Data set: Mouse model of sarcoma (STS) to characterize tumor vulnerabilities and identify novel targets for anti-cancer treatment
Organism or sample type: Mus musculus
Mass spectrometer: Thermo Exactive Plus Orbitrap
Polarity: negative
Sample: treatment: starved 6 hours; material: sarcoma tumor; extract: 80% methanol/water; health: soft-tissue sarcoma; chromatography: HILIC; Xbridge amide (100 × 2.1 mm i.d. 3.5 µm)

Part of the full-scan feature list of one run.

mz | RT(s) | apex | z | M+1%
556.887 | 557 | 1.8e5 | - | -
362.930 | 557 | 1.3e5 | - | -
638.892 | 557 | 1.1e5 | - | -
216.929 | 557 | 9.5e4 | - | -
396.909 | 557 | 8.1e4 | - | -
224.978 | 557 | 4.6e4 | - | -
265.075 | 557 | 2.7e4 | - | -
236.065 | 558 | 2.6e5 | - | -
298.932 | 558 | 2.6e5 | - | -
564.932 | 558 | 2.5e5 | - | -
400.925 | 558 | 2.4e5 | - | -
482.928 | 558 | 2.1e5 | - | -
622.918 | 558 | 2.0e5 | - | -
380.935 | 558 | 1.7e5 | - | -
286.917 | 558 | 1.4e5 | - | -
556.945 | 558 | 1.2e5 | - | -
662.910 | 558 | 1.1e5 | - | -
141.034 | 558 | 1.0e5 | - | -
526.936 | 558 | 9.1e4 | - | -
142.996 | 558 | 8.5e4 | - | -
720.896 | 558 | 6.8e4 | - | -
356.964 | 558 | 6.6e4 | - | -
330.943 | 558 | 5.8e4 | - | -
185.112 | 558 | 4.3e4 | - | -
540.969 | 559 | 2.5e5 | - | -
646.936 | 559 | 2.5e5 | 1 | 28
388.984 | 559 | 2.1e5 | - | -
728.940 | 559 | 1.9e5 | - | -
470.987 | 559 | 1.6e5 | - | -
704.923 | 559 | 1.4e5 | - | -
712.910 | 559 | 1.4e5 | - | -
630.905 | 559 | 1.4e5 | - | -
786.927 | 559 | 1.3e5 | - | -
306.982 | 559 | 1.2e5 | - | -
810.945 | 559 | 1.1e5 | 1 | 41
794.914 | 559 | 1.0e5 | - | -
346.974 | 559 | 1.0e5 | - | -
462.938 | 559 | 8.9e4 | - | -
744.914 | 559 | 8.3e4 | - | -
223.030 | 559 | 8.0e4 | - | -
412.946 | 559 | 7.1e4 | - | -
494.949 | 559 | 6.8e4 | - | -
201.021 | 559 | 6.1e4 | - | -
826.917 | 559 | 6.0e4 | - | -
212.065 | 559 | 5.7e4 | - | -
544.940 | 559 | 4.9e4 | - | -
728.883 | 559 | 4.6e4 | - | -
834.905 | 559 | 4.2e4 | - | -
448.004 | 559 | 3.6e4 | - | -
770.953 | 560 | 2.3e5 | - | -
260.976 | 560 | 2.2e5 | - | -
614.932 | 560 | 2.2e5 | 1 | 18
746.989 | 560 | 2.0e5 | - | -
813.020 | 560 | 1.9e5 | - | -
794.970 | 560 | 1.6e5 | 1 | 30
778.940 | 560 | 1.6e5 | - | -
852.957 | 560 | 1.4e5 | - | -
248.997 | 560 | 1.1e5 | - | -
895.022 | 560 | 9.7e4 | - | -
654.923 | 560 | 9.4e4 | - | -
828.993 | 560 | 7.9e4 | - | -
818.931 | 560 | 7.5e4 | - | -
608.994 | 560 | 7.4e4 | - | -
958.921 | 560 | 7.4e4 | - | -
736.928 | 560 | 7.2e4 | - | -
730.934 | 560 | 5.8e4 | - | -
876.915 | 560 | 5.6e4 | - | -
422.994 | 560 | 4.0e4 | - | -
591.025 | 561 | 3.0e5 | 1 | 19
762.966 | 561 | 2.6e5 | - | -
836.984 | 561 | 2.5e5 | 1 | 24
331.000 | 561 | 2.4e5 | - | -
696.936 | 561 | 2.3e5 | 1 | 18
797.046 | 561 | 2.1e5 | - | -
537.016 | 561 | 1.9e5 | - | -
606.998 | 561 | 1.7e5 | - | -
918.985 | 561 | 1.4e5 | - | -
552.990 | 561 | 1.2e5 | - | -
634.997 | 561 | 1.1e5 | - | -
155.033 | 561 | 1.0e5 | - | -
447.035 | 561 | 1.0e5 | - | -
463.012 | 561 | 9.9e4 | - | -
900.935 | 561 | 9.5e4 | - | -
879.050 | 561 | 8.4e4 | - | -
950.936 | 561 | 8.0e4 | - | -
340.990 | 561 | 7.9e4 | - | -
876.974 | 561 | 7.6e4 | - | -
545.014 | 561 | 6.3e4 | - | -
724.987 | 561 | 5.9e4 | - | -
576.953 | 561 | 5.8e4 | - | -
643.952 | 561 | 5.2e4 | - | -
902.931 | 561 | 4.1e4 | - | -
821.007 | 562 | 3.0e5 | 1 | 30
778.996 | 562 | 2.1e5 | 1 | 15
446.965 | 562 | 2.1e5 | - | -
365.032 | 562 | 2.1e5 | - | -
844.971 | 562 | 1.9e5 | - | -
860.944 | 562 | 1.6e5 | - | -
903.011 | 562 | 1.5e5 | - | -
478.974 | 562 | 1.5e5 | - | -
926.972 | 562 | 1.4e5 | - | -
413.004 | 562 | 1.4e5 | - | -
802.958 | 562 | 1.2e5 | - | -
638.949 | 562 | 1.2e5 | - | -
942.950 | 562 | 1.2e5 | - | -
619.022 | 562 | 1.1e5 | - | -
528.967 | 562 | 1.0e5 | - | -
560.978 | 562 | 1.0e5 | - | -
586.975 | 562 | 9.0e4 | - | -
627.979 | 562 | 8.9e4 | - | -
701.026 | 562 | 8.6e4 | - | -
868.932 | 562 | 8.4e4 | - | -
675.027 | 562 | 7.6e4 | - | -
985.012 | 562 | 7.2e4 | - | -
610.970 | 562 | 7.2e4 | - | -
642.983 | 562 | 7.2e4 | - | -
884.904 | 562 | 6.9e4 | - | -
594.961 | 562 | 6.8e4 | - | -
729.947 | 562 | 6.7e4 | - | -
668.979 | 562 | 6.6e4 | - | -
676.968 | 562 | 6.2e4 | - | -
802.899 | 562 | 6.2e4 | - | -
606.971 | 562 | 5.6e4 | - | -
966.964 | 562 | 5.6e4 | - | -
982.938 | 562 | 5.6e4 | - | -
602.976 | 562 | 5.5e4 | - | -
600.971 | 562 | 5.5e4 | - | -
545.973 | 562 | 5.3e4 | - | -
696.966 | 562 | 5.2e4 | - | -
717.001 | 562 | 5.1e4 | - | -
655.961 | 562 | 4.8e4 | - | -
340.051 | 562 | 4.5e4 | - | -
667.942 | 562 | 3.7e4 | - | -
516.951 | 564 | 2.6e5 | - | -
396.972 | 564 | 1.8e5 | - | -
141.035 | 564 | 1.3e5 | - | -
141.006 | 564 | 1.3e5 | - | -
720.953 | 564 | 9.4e4 | 1 | 63
884.961 | 564 | 9.1e4 | - | -
572.919 | 564 | 8.5e4 | - | -
140.996 | 564 | 8.3e4 | - | -
166.994 | 564 | 6.9e4 | - | -
714.961 | 564 | 6.5e4 | - | -
504.996 | 564 | 6.4e4 | - | -
495.007 | 564 | 5.8e4 | - | -
529.037 | 564 | 4.2e4 | - | -
565.970 | 564 | 3.8e4 | - | -
318.069 | 564 | 3.7e4 | - | -
113.993 | 564 | 3.2e4 | - | -
222.998 | 564 | 2.7e4 | - | -
305.001 | 565 | 2.5e5 | - | -
381.009 | 565 | 1.7e5 | - | -
140.963 | 565 | 1.1e5 | - | -
171.028 | 565 | 1.0e5 | - | -
265.017 | 565 | 6.3e4 | - | -
284.030 | 565 | 5.7e4 | - | -
246.994 | 565 | 2.9e4 | - | -
452.938 | 565 | 2.8e4 | - | -
141.026 | 566 | 2.0e5 | - | -
314.969 | 566 | 1.4e5 | - | -
258.047 | 566 | 8.4e4 | - | -
421.002 | 566 | 7.2e4 | - | -
486.974 | 566 | 5.8e4 | - | -
436.965 | 566 | 5.0e4 | - | -
518.967 | 566 | 4.9e4 | - | -
143.991 | 566 | 4.0e4 | - | -
119.017 | 567 | 2.8e5 | - | -
232.966 | 567 | 2.1e5 | - | -
323.022 | 567 | 9.4e4 | - | -
280.969 | 567 | 7.4e4 | - | -
304.940 | 567 | 6.5e4 | - | -
405.025 | 567 | 6.2e4 | - | -
426.938 | 567 | 4.7e4 | - | -
141.052 | 567 | 4.5e4 | - | -
183.014 | 567 | 3.9e4 | - | -
508.941 | 567 | 3.9e4 | - | -
435.952 | 567 | 3.4e4 | - | -
556.888 | 567 | 3.3e4 | - | -
353.949 | 567 | 3.1e4 | - | -
222.015 | 567 | 3.1e4 | - | -
320.914 | 567 | 2.9e4 | - | -
568.978 | 567 | 2.8e4 | - | -
265.075 | 567 | 2.8e4 | - | -
402.918 | 567 | 2.5e4 | - | -
299.007 | 568 | 3.0e5 | 1 | 8
200.955 | 568 | 2.4e5 | - | -
164.978 | 568 | 1.0e5 | - | -
354.962 | 568 | 6.0e4 | - | -
404.971 | 568 | 4.3e4 | - | -
466.897 | 568 | 3.6e4 | - | -
141.031 | 568 | 3.6e4 | - | -
362.972 | 568 | 2.8e4 | - | -
268.942 | 568 | 2.4e4 | - | -
195.089 | 568 | 2.3e4 | - | -
451.025 | 568 | 2.2e4 | - | -
367.029 | 568 | 1.9e4 | - | -
206.010 | 568 | 1.7e4 | - | -
283.029 | 569 | 2.9e5 | - | -
368.920 | 569 | 1.7e5 | - | -
310.935 | 569 | 1.4e5 | - | -
